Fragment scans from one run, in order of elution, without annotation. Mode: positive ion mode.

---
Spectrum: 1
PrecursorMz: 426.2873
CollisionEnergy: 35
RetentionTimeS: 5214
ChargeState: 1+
moz: [148.9184, 187.1369, 189.1826, 194.9660, 211.2344, 265.9159, 274.1494, 281.2026, 299.2970, 322.1677, 337.2173, 339.3724, 380.3485, 389.9680, 391.0074, 408.0920, 409.1270]
intensity: [101, 46, 68, 35, 149, 320, 71, 66, 53, 43, 180, 207, 122, 28, 83, 999, 333]

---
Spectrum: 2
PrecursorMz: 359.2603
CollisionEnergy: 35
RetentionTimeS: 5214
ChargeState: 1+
moz: [121.0497, 149.1119, 157.1853, 187.1347, 247.2208, 251.2930, 265.2437, 266.9863, 275.2034, 315.1015, 323.2779, 331.2159, 340.1624, 341.2560, 342.0174]
intensity: [27, 14, 12, 16, 42, 206, 125, 13, 18, 15, 37, 13, 11, 999, 22]

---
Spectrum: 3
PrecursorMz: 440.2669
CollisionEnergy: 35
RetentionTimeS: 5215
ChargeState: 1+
moz: [159.0314, 166.0565, 169.0869, 177.2247, 184.9235, 231.1983, 237.2818, 245.0974, 281.2962, 283.1710, 295.3389, 298.0298, 339.1637, 351.2509, 359.1035, 364.2101, 366.0342, 370.8235, 381.3156, 386.9408, 394.3152, 396.1588, 399.1477, 404.1446, 404.9424, 421.2211, 422.1149, 423.3402]
intensity: [85, 112, 80, 80, 73, 93, 157, 99, 225, 127, 120, 141, 97, 151, 90, 178, 222, 76, 75, 185, 154, 111, 153, 281, 695, 207, 999, 458]

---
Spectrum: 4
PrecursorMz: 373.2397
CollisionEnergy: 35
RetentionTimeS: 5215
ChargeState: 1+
moz: [145.0908, 151.0174, 159.0814, 172.9968, 186.9229, 190.9730, 203.2313, 204.0443, 215.2314, 225.1741, 229.1530, 232.2322, 258.9764, 265.2619, 267.1085, 273.0997, 279.3367, 292.1500, 313.3189, 324.2210, 327.2701, 328.7244, 337.7209, 339.2507, 355.2425, 356.1055, 364.6711, 371.2350]
intensity: [34, 78, 35, 119, 128, 18, 42, 33, 54, 13, 45, 48, 20, 168, 22, 57, 221, 20, 37, 27, 60, 22, 36, 54, 999, 24, 140, 38]

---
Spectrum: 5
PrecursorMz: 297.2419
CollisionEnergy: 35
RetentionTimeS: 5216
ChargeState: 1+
moz: [97.0755, 113.0322, 121.1284, 127.0532, 128.8736, 152.9401, 154.8549, 161.1087, 165.1283, 169.0252, 179.1178, 183.1391, 196.9985, 211.2299, 220.7771, 224.9439, 232.8626, 237.1826, 239.2685, 243.1825, 255.2524, 261.3279, 279.2530, 280.3395]
intensity: [24, 15, 20, 14, 13, 41, 12, 14, 27, 62, 32, 95, 59, 66, 36, 117, 13, 79, 163, 60, 42, 47, 999, 29]

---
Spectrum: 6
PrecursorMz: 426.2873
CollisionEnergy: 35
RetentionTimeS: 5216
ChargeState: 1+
moz: [149.1412, 155.0941, 173.9916, 222.0517, 245.2090, 268.1754, 277.8682, 341.3321, 357.3620, 359.0598, 366.4265, 373.4005, 382.4527, 384.1175, 385.1378, 390.2119, 390.9941, 394.1996, 402.9034, 408.1059, 409.3885]
intensity: [19, 15, 17, 68, 178, 82, 96, 53, 23, 30, 27, 29, 55, 31, 196, 293, 42, 106, 46, 999, 91]

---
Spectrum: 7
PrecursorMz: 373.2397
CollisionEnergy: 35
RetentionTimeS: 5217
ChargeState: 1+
moz: [141.0049, 142.9008, 165.2025, 173.1635, 175.1997, 182.9839, 185.0145, 196.9390, 208.0714, 209.0914, 213.1156, 233.1166, 243.2792, 259.2373, 261.2628, 265.3001, 269.1431, 271.0787, 279.2612, 281.2481, 318.9597, 320.1114, 336.6918, 337.3039, 339.3269, 355.1925, 355.8783, 363.8627]
intensity: [15, 31, 22, 69, 29, 22, 44, 25, 19, 55, 40, 78, 65, 25, 58, 202, 21, 48, 146, 309, 24, 28, 50, 45, 85, 999, 40, 39]

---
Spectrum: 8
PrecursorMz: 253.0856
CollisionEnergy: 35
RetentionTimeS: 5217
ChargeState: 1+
moz: [91.0588, 108.9474, 111.0024, 116.8965, 127.0260, 129.1501, 135.0764, 141.1246, 147.1507, 149.1234, 151.0823, 155.1879, 156.8952, 169.0964, 171.0198, 182.9306, 194.0676, 195.0618, 197.1373, 199.0187, 207.1817, 211.2188, 217.0235, 223.2775, 225.0240, 235.1362, 236.2895, 238.1283]
intensity: [53, 34, 36, 22, 26, 21, 31, 92, 19, 53, 312, 50, 30, 27, 55, 38, 20, 27, 151, 21, 85, 316, 554, 49, 225, 999, 47, 177]

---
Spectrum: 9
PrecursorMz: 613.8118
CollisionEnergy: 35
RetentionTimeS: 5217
moz: [297.9935, 312.9491, 321.1953, 356.0846, 359.1067, 399.1428, 400.4620, 489.2375, 565.6036, 569.8074, 577.1646, 578.2759, 596.2120]
intensity: [426, 105, 58, 185, 175, 172, 140, 71, 480, 215, 96, 399, 999]

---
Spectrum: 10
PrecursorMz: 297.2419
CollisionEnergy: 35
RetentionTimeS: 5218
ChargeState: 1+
moz: [121.0356, 124.9110, 137.1288, 139.1316, 155.1035, 169.0491, 179.1548, 183.1655, 197.2321, 201.0531, 211.0399, 221.2778, 227.0785, 237.2390, 239.1592, 255.8882, 257.1358, 261.1774, 267.1978, 279.2983, 280.9480]
intensity: [11, 26, 10, 18, 23, 31, 13, 32, 12, 15, 26, 22, 18, 59, 84, 16, 17, 34, 11, 999, 14]

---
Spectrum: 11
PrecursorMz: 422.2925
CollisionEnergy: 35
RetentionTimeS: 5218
moz: [118.9611, 126.8877, 137.0618, 157.0137, 172.8311, 193.1079, 231.2274, 237.0121, 244.1616, 245.1520, 247.2342, 265.2399, 279.3232, 283.2309, 309.0663, 310.8123, 312.3089, 326.0236, 327.0236, 351.2852, 355.3512, 357.1606, 373.2240, 377.0540, 381.1194, 390.8306, 404.1315, 405.0492]
intensity: [67, 75, 120, 97, 207, 166, 82, 114, 107, 97, 119, 628, 132, 110, 67, 94, 87, 94, 97, 97, 150, 457, 222, 121, 319, 151, 999, 206]

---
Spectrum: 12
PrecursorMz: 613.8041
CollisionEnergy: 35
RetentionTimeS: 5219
moz: [214.8244, 226.0826, 512.3709, 546.4973, 567.8046, 570.7986, 577.4258, 578.4151, 595.3182, 596.3015, 611.4099]
intensity: [231, 138, 159, 199, 125, 55, 237, 49, 167, 999, 362]

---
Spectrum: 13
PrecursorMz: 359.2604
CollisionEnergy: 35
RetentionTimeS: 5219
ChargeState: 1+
moz: [121.0033, 151.1523, 160.1708, 169.1734, 192.9122, 196.1516, 197.2020, 198.9812, 233.1328, 235.2299, 239.1533, 249.1372, 252.2330, 261.2147, 262.0502, 266.2593, 275.0758, 282.1315, 292.9506, 300.1600, 311.2164, 319.3103, 324.1184, 325.1525, 329.0546, 341.3635, 342.2685, 343.1804]
intensity: [57, 145, 46, 61, 36, 43, 46, 33, 35, 154, 36, 38, 120, 47, 35, 75, 102, 57, 39, 86, 180, 44, 62, 98, 239, 177, 999, 129]

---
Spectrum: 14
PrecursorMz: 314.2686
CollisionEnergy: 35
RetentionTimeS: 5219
moz: [131.1255, 176.0728, 235.1769, 244.2085, 256.2337, 265.3131, 277.7481, 279.3126, 283.2758, 286.9930, 296.0368, 297.1468, 299.8141]
intensity: [26, 11, 11, 16, 10, 34, 14, 48, 18, 17, 321, 999, 18]

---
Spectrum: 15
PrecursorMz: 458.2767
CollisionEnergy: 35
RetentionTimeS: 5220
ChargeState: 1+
moz: [149.0648, 205.0983, 221.2526, 253.0265, 293.2768, 301.1508, 306.3147, 339.6830, 342.0752, 364.2986, 385.2977, 387.3958, 389.2068, 397.2000, 409.4509, 412.3414, 413.0975, 422.6577, 437.9906, 439.4108, 440.0536, 440.7431, 441.3813]
intensity: [136, 151, 322, 54, 292, 78, 235, 79, 275, 37, 436, 222, 231, 103, 291, 542, 276, 240, 228, 256, 999, 890, 315]

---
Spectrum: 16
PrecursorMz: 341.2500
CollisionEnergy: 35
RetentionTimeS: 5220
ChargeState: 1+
moz: [108.8598, 123.1168, 157.0616, 175.0300, 249.2022, 307.2603, 325.2583]
intensity: [10, 24, 18, 13, 40, 94, 999]

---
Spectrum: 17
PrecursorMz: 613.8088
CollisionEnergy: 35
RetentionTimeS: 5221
moz: [268.9076, 279.2377, 297.3491, 346.3417, 362.8224, 364.1381, 373.3537, 384.1799, 397.2194, 412.2961, 439.4800, 463.0414, 492.5989, 523.6113, 526.3506, 533.7078, 537.9951, 543.7847, 553.9597, 559.3895, 567.1422, 578.3694, 583.5477, 585.1736, 589.9785, 596.1834]
intensity: [102, 93, 54, 75, 146, 49, 115, 80, 48, 71, 78, 190, 161, 40, 159, 100, 216, 67, 24, 83, 144, 233, 155, 232, 147, 999]

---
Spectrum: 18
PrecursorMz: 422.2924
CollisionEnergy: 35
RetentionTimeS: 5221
moz: [141.1650, 142.8437, 173.1869, 179.2113, 191.0145, 197.1702, 205.1305, 217.0889, 226.8655, 229.0442, 231.1492, 247.2294, 257.9147, 261.0999, 265.1117, 288.2014, 293.3473, 297.2676, 308.1205, 327.3998, 337.1589, 345.8665, 368.1794, 369.3060, 373.2430, 378.2049, 386.8880, 404.2865]
intensity: [73, 86, 167, 128, 143, 85, 112, 109, 75, 91, 141, 216, 89, 98, 898, 90, 158, 142, 128, 122, 226, 301, 158, 223, 505, 303, 190, 999]

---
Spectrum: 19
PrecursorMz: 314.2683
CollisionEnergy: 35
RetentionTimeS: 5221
moz: [136.9775, 163.1702, 176.0108, 259.7944, 272.9631, 282.2144, 283.3083, 295.2194, 296.1616, 297.1271]
intensity: [16, 11, 11, 14, 31, 13, 66, 11, 432, 999]

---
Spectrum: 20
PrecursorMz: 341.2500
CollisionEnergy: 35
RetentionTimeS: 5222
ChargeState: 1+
moz: [123.1631, 136.9499, 174.8417, 198.7934, 210.8932, 231.2714, 237.1674, 246.1483, 273.1527, 294.1290, 301.2194, 307.3761, 325.2982]
intensity: [15, 22, 21, 14, 48, 12, 17, 19, 23, 46, 81, 153, 999]

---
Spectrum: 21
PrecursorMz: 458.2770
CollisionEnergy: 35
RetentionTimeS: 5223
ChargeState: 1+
moz: [153.0917, 207.1992, 346.6533, 355.6580, 358.1541, 364.2051, 369.3687, 374.2261, 391.1188, 402.4413, 405.2116, 409.3991, 412.1959, 422.8295, 427.4110, 431.3341, 440.2022, 441.3783]
intensity: [100, 67, 58, 96, 223, 128, 76, 60, 123, 128, 180, 84, 131, 492, 76, 114, 999, 468]

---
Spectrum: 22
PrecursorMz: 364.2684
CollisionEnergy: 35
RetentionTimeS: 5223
moz: [113.0323, 134.8856, 146.9720, 151.0628, 152.8992, 155.1477, 156.9265, 163.0798, 167.2050, 177.1002, 181.0452, 207.0777, 220.1362, 236.0943, 243.2775, 254.0426, 277.3435, 280.9193, 289.1878, 295.3226, 306.3386, 309.0510, 319.0736, 323.0919, 332.9801, 345.2050, 346.1814, 347.1048]
intensity: [69, 55, 35, 67, 41, 98, 89, 68, 239, 48, 66, 32, 107, 86, 38, 62, 242, 50, 83, 76, 114, 131, 88, 277, 68, 92, 999, 288]

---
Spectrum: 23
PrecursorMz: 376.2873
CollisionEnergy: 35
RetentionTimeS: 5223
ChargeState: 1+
moz: [194.9195, 213.0501, 237.1272, 248.0787, 293.2874, 309.1383, 312.8688, 326.9203, 334.2656, 340.9890, 358.3635, 359.0304]
intensity: [171, 84, 96, 141, 130, 68, 89, 447, 146, 628, 476, 999]

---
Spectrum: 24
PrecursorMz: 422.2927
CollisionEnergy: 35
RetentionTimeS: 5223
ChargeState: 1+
moz: [125.0253, 147.0531, 157.0963, 158.8796, 171.0713, 189.0494, 199.1900, 205.0546, 212.9814, 229.1616, 243.2072, 245.1953, 246.9024, 265.2353, 273.3272, 279.1836, 299.1831, 330.1596, 337.3048, 342.3497, 355.3766, 357.2979, 373.2119, 387.0533, 391.0812, 392.4745, 404.1600, 405.0788]
intensity: [72, 82, 83, 183, 65, 92, 119, 79, 81, 142, 66, 73, 72, 410, 345, 128, 80, 71, 350, 93, 999, 471, 215, 201, 141, 68, 446, 185]

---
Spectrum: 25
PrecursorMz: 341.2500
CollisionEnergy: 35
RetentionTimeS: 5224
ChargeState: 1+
moz: [107.0986, 108.9338, 121.0508, 135.0809, 149.0655, 157.1139, 159.0338, 169.0187, 172.9855, 182.9967, 217.1414, 247.2717, 259.2542, 299.2222, 305.1817, 323.3018]
intensity: [14, 15, 27, 28, 12, 23, 14, 16, 20, 17, 10, 90, 28, 50, 14, 999]

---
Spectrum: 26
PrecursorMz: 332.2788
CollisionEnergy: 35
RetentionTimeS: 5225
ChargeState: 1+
moz: [95.0764, 107.0434, 121.1146, 171.1437, 177.0778, 178.9542, 185.0157, 195.0653, 205.2437, 209.0793, 214.0996, 215.1760, 219.1772, 222.1277, 223.1275, 224.9492, 227.1842, 239.0873, 279.1667, 283.0339, 290.9178, 291.7665, 297.1208, 301.2363, 305.1276, 314.3783, 315.2427, 317.1526]
intensity: [84, 56, 73, 70, 64, 142, 535, 198, 129, 323, 200, 84, 72, 128, 70, 196, 339, 283, 999, 244, 233, 158, 704, 520, 156, 994, 841, 84]

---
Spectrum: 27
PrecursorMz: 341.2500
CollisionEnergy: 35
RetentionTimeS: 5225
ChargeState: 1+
moz: [111.1199, 116.9522, 123.0575, 137.0084, 185.0723, 206.1973, 247.2996, 266.2425, 294.1870, 301.1772, 307.3126, 315.2100, 325.3268, 334.0062]
intensity: [13, 12, 26, 20, 14, 14, 27, 11, 35, 33, 30, 11, 999, 14]

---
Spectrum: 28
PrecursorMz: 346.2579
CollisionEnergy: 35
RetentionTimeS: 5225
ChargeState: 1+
moz: [111.1050, 137.0538, 150.9353, 154.9820, 158.9878, 165.0941, 169.0279, 175.1715, 183.1153, 192.9400, 199.0659, 209.0782, 211.1332, 227.1580, 235.0308, 253.2139, 261.3250, 275.1591, 279.1646, 293.2390, 296.9947, 304.1438, 305.0668, 310.2008, 311.0112, 315.2376, 328.2103, 329.0964]
intensity: [82, 130, 194, 111, 133, 161, 88, 97, 137, 147, 129, 148, 78, 110, 128, 117, 153, 111, 834, 632, 161, 76, 249, 181, 300, 122, 999, 150]

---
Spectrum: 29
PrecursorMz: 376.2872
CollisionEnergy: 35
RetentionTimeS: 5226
moz: [123.1510, 141.0403, 145.0818, 166.7959, 171.1115, 173.0952, 193.2123, 211.1485, 219.1441, 228.1833, 243.1604, 262.1507, 282.0074, 295.3194, 299.2479, 305.1065, 306.3395, 326.2068, 327.3398, 334.9329, 341.2115, 358.1377, 359.1916]
intensity: [162, 37, 106, 52, 131, 40, 53, 82, 89, 95, 83, 119, 70, 34, 145, 84, 61, 103, 235, 135, 999, 431, 161]

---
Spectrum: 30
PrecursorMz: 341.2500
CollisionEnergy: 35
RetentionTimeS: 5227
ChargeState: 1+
moz: [121.0131, 133.0849, 135.0917, 142.8881, 156.9555, 159.0736, 168.9593, 173.0389, 183.0067, 187.1332, 196.9484, 210.9849, 217.1139, 245.3093, 247.2083, 259.2350, 299.2791, 323.2468]
intensity: [15, 10, 17, 12, 17, 15, 12, 18, 13, 20, 16, 20, 13, 21, 99, 21, 37, 999]

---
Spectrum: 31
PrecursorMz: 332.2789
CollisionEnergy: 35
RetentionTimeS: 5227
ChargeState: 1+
moz: [112.8937, 135.0197, 136.9220, 148.9795, 151.1414, 156.9942, 159.1236, 162.9684, 183.1035, 185.1539, 197.0866, 221.1652, 227.2181, 230.9745, 233.2546, 239.1705, 265.0991, 283.0768, 286.2298, 290.3425, 292.2219, 297.2037, 301.1037, 304.2259, 315.0990]
intensity: [216, 120, 357, 133, 106, 193, 48, 222, 189, 287, 207, 55, 640, 127, 104, 235, 166, 371, 164, 49, 124, 570, 257, 139, 999]

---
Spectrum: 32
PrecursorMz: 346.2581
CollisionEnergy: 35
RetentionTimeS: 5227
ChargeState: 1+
moz: [135.0193, 140.8584, 143.1194, 149.0228, 151.1691, 155.1430, 207.1420, 226.9786, 234.2187, 239.2643, 261.2610, 269.0951, 275.3007, 279.3104, 293.3408, 297.1654, 300.1496, 304.9405, 310.8078, 329.2902]
intensity: [326, 279, 294, 149, 650, 97, 219, 142, 159, 67, 123, 86, 370, 656, 999, 300, 395, 167, 709, 210]

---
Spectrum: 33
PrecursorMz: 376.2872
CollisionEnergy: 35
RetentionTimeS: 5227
moz: [161.1236, 166.8379, 168.9969, 188.1771, 225.1135, 231.2747, 247.2819, 251.2119, 267.0721, 271.1259, 276.0317, 282.2225, 289.0790, 299.3145, 302.1872, 309.2813, 313.0444, 322.0078, 326.9851, 331.1186, 335.2433, 340.6740, 341.3864, 342.1331, 345.2646, 345.9597, 358.4329, 359.3796]
intensity: [68, 51, 168, 41, 37, 132, 117, 77, 43, 57, 97, 40, 102, 29, 91, 89, 73, 123, 240, 17, 84, 492, 999, 42, 274, 22, 855, 280]

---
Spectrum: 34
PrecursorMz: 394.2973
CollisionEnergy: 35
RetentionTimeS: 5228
moz: [184.0624, 345.2311, 358.0192, 377.2875]
intensity: [448, 326, 175, 999]

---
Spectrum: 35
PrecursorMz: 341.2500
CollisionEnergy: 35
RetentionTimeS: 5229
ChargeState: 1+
moz: [135.1698, 143.0574, 149.0551, 157.0332, 173.0315, 187.1934, 201.1856, 211.0976, 247.2907, 259.1851, 295.2952, 305.1176, 323.2560]
intensity: [20, 13, 20, 26, 11, 12, 12, 13, 83, 28, 31, 12, 999]

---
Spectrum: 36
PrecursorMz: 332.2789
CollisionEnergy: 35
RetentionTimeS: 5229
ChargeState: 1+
moz: [121.1010, 136.9771, 162.9814, 169.1411, 176.8669, 183.1919, 208.7894, 213.1456, 220.7468, 225.1852, 254.1533, 255.0227, 257.2313, 261.1937, 278.3109, 279.3109, 286.3209, 295.9140, 297.0760, 300.9262, 314.0164, 315.0705, 323.1436]
intensity: [71, 307, 43, 81, 225, 248, 271, 109, 99, 157, 68, 74, 89, 299, 415, 999, 288, 165, 173, 123, 584, 123, 227]

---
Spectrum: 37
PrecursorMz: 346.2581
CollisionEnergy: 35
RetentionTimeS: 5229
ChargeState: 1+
moz: [113.0606, 141.1430, 142.9512, 145.0684, 150.9753, 154.9750, 189.2000, 193.0631, 195.0862, 208.0826, 211.1606, 223.1910, 229.2651, 235.0191, 237.0326, 250.9834, 253.2232, 268.3228, 269.1104, 275.2758, 279.2345, 293.2699, 297.1239, 310.2171, 310.9712, 314.8676, 328.1355, 329.1666]
intensity: [138, 166, 103, 190, 141, 158, 101, 128, 166, 112, 168, 147, 99, 330, 189, 228, 307, 122, 129, 189, 937, 385, 159, 344, 394, 203, 999, 444]

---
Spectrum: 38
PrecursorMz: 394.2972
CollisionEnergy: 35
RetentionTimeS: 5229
moz: [113.8518, 185.2209, 189.9353, 195.9630, 200.2450, 213.0955, 227.0610, 247.3035, 282.2450, 292.0497, 327.1857, 334.3179, 339.1042, 340.7076, 341.3947, 344.7716, 346.9748, 350.7173, 358.0541, 363.2793, 365.2912]
intensity: [325, 332, 135, 231, 61, 101, 252, 143, 138, 285, 389, 74, 98, 103, 999, 138, 574, 326, 72, 195, 154]

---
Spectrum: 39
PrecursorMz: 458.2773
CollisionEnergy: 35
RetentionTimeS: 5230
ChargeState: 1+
moz: [149.1131, 182.8262, 185.1641, 208.0652, 215.0562, 239.0067, 246.3055, 277.1019, 297.2764, 300.2956, 305.2389, 317.2331, 323.3519, 349.1873, 358.2459, 373.2128, 379.0925, 388.1913, 390.2635, 398.3004, 402.7361, 403.7477, 407.9648, 412.2181, 417.0751, 439.4329, 440.1101, 441.1534]
intensity: [154, 85, 95, 474, 141, 253, 295, 98, 226, 94, 175, 185, 77, 77, 415, 251, 460, 199, 344, 85, 296, 85, 611, 579, 753, 585, 814, 999]

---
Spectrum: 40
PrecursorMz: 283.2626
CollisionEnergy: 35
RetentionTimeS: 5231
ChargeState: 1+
moz: [100.9745, 109.1329, 114.9592, 120.9808, 124.0751, 129.1133, 135.1259, 137.0881, 149.0076, 150.9874, 153.1230, 155.0082, 157.1500, 163.0851, 169.0093, 177.0162, 182.9225, 185.1688, 189.0232, 191.1662, 205.2060, 210.9530, 213.1470, 222.9725, 225.0836, 226.9956, 241.3006, 265.1176]
intensity: [113, 100, 75, 82, 14, 25, 132, 35, 59, 57, 26, 43, 33, 137, 28, 36, 36, 14, 19, 77, 19, 17, 25, 77, 218, 17, 41, 999]

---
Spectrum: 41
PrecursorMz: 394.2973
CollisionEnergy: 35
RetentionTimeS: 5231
moz: [172.0743, 206.8991, 239.0460, 281.0452, 285.1050, 287.0939, 288.0587, 315.1435, 323.3051, 327.1622, 341.3010, 345.0650, 349.4332, 350.3461, 352.9662, 358.7881, 360.3794, 376.0892, 377.2090]
intensity: [97, 162, 24, 64, 142, 132, 31, 53, 235, 316, 999, 329, 131, 212, 133, 161, 40, 152, 405]

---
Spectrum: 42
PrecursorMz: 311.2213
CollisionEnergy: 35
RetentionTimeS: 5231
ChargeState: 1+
moz: [123.0310, 148.8980, 167.1355, 169.0156, 171.0007, 178.0322, 181.1638, 182.9363, 197.1712, 199.1418, 209.0708, 225.2640, 227.2845, 233.0931, 235.0641, 239.0958, 241.2761, 251.2534, 253.2203, 265.0373, 269.8433, 275.1571, 275.7690, 283.0982, 293.1440]
intensity: [13, 11, 10, 16, 30, 15, 36, 17, 31, 21, 15, 20, 35, 22, 29, 18, 14, 39, 61, 25, 14, 205, 16, 17, 999]

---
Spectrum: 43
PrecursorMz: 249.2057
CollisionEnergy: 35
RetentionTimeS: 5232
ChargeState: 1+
moz: [76.9146, 80.9685, 94.8964, 114.8829, 116.9542, 124.9981, 127.0924, 159.2032, 172.9165, 174.9895, 192.9714, 203.1395, 207.1439, 216.8689, 221.0150, 230.9627, 232.2563]
intensity: [19, 17, 16, 274, 151, 13, 38, 16, 999, 29, 22, 13, 43, 18, 33, 150, 34]

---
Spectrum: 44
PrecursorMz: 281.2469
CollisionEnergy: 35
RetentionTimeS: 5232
moz: [96.9165, 104.9821, 108.9073, 120.9550, 133.0192, 134.9681, 140.8949, 147.1015, 148.8877, 155.1174, 165.1027, 175.2242, 179.1356, 189.1664, 193.1808, 196.9605, 199.1882, 203.2546, 205.0942, 211.1444, 217.2304, 223.1285, 239.2983, 240.0781, 245.1745, 246.1892, 263.1973, 264.1605]
intensity: [54, 48, 49, 77, 42, 62, 42, 40, 45, 40, 58, 57, 36, 105, 63, 55, 134, 41, 63, 59, 35, 70, 140, 47, 744, 39, 999, 106]

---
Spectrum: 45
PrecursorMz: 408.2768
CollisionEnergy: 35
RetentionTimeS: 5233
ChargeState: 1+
moz: [125.0341, 138.8902, 146.8266, 149.1312, 159.2070, 167.1040, 177.0038, 196.0348, 217.2477, 253.8434, 265.0748, 273.1708, 281.2288, 303.3635, 337.1947, 341.2641, 355.1569, 356.8046, 372.4534, 390.3377, 391.1138]
intensity: [85, 192, 57, 52, 75, 175, 28, 133, 75, 55, 97, 139, 127, 51, 119, 457, 230, 125, 60, 999, 73]

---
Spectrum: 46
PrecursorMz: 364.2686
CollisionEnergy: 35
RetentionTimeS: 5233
moz: [108.8488, 116.9238, 127.1526, 128.9474, 136.9139, 152.8626, 155.0776, 156.9720, 168.9933, 196.2044, 217.1158, 235.1349, 237.2695, 241.0719, 247.0963, 253.1720, 277.2500, 290.2276, 306.2192, 312.2198, 315.1453, 316.8406, 320.1458, 323.0136, 334.1488, 344.9438, 346.3938, 355.8994]
intensity: [106, 133, 42, 105, 158, 160, 392, 348, 175, 283, 88, 114, 210, 76, 112, 76, 250, 109, 98, 70, 527, 71, 82, 378, 210, 53, 999, 403]

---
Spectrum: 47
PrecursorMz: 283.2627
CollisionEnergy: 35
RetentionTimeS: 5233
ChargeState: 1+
moz: [94.9484, 97.0290, 101.0207, 107.0626, 108.9854, 111.0180, 121.0090, 123.0865, 135.0683, 141.0295, 143.0045, 149.0368, 163.1745, 165.0972, 177.1112, 181.0081, 183.1098, 207.0044, 223.0283, 225.2523, 229.1293, 237.2556, 239.0482, 245.1918, 247.2153, 255.1722, 265.1516, 266.0869]
intensity: [36, 28, 41, 49, 37, 20, 30, 42, 90, 29, 19, 72, 76, 54, 41, 30, 23, 40, 20, 160, 28, 41, 58, 26, 304, 20, 999, 41]

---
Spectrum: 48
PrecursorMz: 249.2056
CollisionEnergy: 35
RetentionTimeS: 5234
moz: [100.8615, 108.9786, 116.9100, 118.8999, 123.0499, 137.0013, 161.2055, 172.9267, 175.1842, 176.0068, 208.1454, 216.9239, 231.2542]
intensity: [56, 17, 76, 13, 12, 30, 14, 999, 69, 19, 13, 10, 126]

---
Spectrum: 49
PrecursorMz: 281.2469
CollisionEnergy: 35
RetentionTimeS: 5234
moz: [94.9935, 104.9331, 109.0955, 113.0360, 119.0661, 133.1003, 139.0508, 140.9586, 147.1609, 161.1604, 162.9803, 165.1694, 168.8752, 175.1947, 183.1147, 189.0903, 199.1217, 203.1621, 204.9828, 216.9231, 219.2301, 223.0012, 239.0748, 241.0664, 245.1932, 249.8481, 263.1659, 264.2872]
intensity: [51, 59, 40, 43, 34, 34, 70, 34, 42, 29, 46, 53, 54, 84, 117, 124, 80, 68, 45, 39, 40, 64, 232, 27, 877, 69, 999, 146]

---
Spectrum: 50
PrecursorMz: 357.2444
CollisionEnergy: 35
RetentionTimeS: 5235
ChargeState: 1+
moz: [111.1238, 134.9568, 186.8764, 193.1274, 214.0527, 219.1921, 247.2880, 251.1797, 265.0695, 273.1752, 315.2872, 323.2771, 341.2045, 341.8550]
intensity: [12, 16, 32, 10, 12, 13, 66, 182, 124, 23, 12, 16, 999, 14]

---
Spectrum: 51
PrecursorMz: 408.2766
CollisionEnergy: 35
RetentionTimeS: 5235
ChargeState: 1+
moz: [131.0464, 149.1900, 161.1198, 173.0459, 185.2271, 207.1880, 231.1024, 243.2007, 248.9387, 251.1013, 252.0914, 279.3153, 319.1435, 323.3916, 337.0195, 341.2958, 354.1859, 354.9915, 357.3342, 358.6677, 363.1573, 364.4098, 367.1795, 372.6532, 373.2820, 385.0258, 390.1717, 391.1181]
intensity: [90, 292, 315, 63, 97, 63, 205, 656, 91, 100, 126, 274, 308, 78, 48, 205, 129, 123, 160, 190, 123, 72, 248, 175, 197, 154, 999, 447]

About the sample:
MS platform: LTQ-FT (Thermo Fisher Scientific)
Sample: a blank or control run
Title: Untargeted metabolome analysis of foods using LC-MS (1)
